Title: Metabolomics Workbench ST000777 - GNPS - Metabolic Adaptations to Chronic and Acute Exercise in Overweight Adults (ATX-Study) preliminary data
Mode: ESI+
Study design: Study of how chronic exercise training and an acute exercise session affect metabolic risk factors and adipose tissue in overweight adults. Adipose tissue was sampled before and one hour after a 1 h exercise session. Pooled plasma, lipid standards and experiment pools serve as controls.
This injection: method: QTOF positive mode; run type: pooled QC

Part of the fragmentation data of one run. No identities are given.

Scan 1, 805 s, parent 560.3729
88.1089,31
231.9792,43
277.2153,61
292.0149,28
403.2257,24
475.1083,27
477.0192,44
500.1125,100
543.1943,19
543.3062,38

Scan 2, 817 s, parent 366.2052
88.1133,33
201.0479,8
279.0928,100
366.1998,28

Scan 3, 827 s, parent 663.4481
495.2643,29
551.3317,43
562.4085,13
576.4182,21
607.3912,34
663.4553,100

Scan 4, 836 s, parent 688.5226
133.0859,2
503.3042,13
688.5255,100

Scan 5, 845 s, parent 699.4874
579.5375,15
601.5190,18
639.1644,3
699.4948,100

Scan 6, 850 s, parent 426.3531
88.1136,100
100.1139,23
100.1222,14
102.1249,37
262.0515,15
275.9350,15
304.9814,16
336.8564,50
338.2141,17
366.0948,12

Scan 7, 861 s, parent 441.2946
88.1125,13
182.9943,21
261.0255,39
276.9394,17
321.0567,18
380.9347,20
380.9529,100
422.9598,28
441.2949,93

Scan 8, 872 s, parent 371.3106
59.0623,68
88.1123,16
102.1260,48
107.9662,42
129.0550,31
250.9746,22
267.0065,100

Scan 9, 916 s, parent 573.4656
59.0617,8
453.1898,15
513.2172,6
513.2332,3
573.4699,100

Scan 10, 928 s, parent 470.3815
88.1123,16
102.1280,3
470.3856,100

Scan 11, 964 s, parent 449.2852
59.0626,22
328.9380,2
328.9674,2
449.2889,100

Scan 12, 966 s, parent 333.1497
98.9866,5
212.9246,5
245.0250,7
245.0318,5
272.9391,7
287.8985,10
288.9388,10
315.0197,8
315.9310,10
333.1516,100
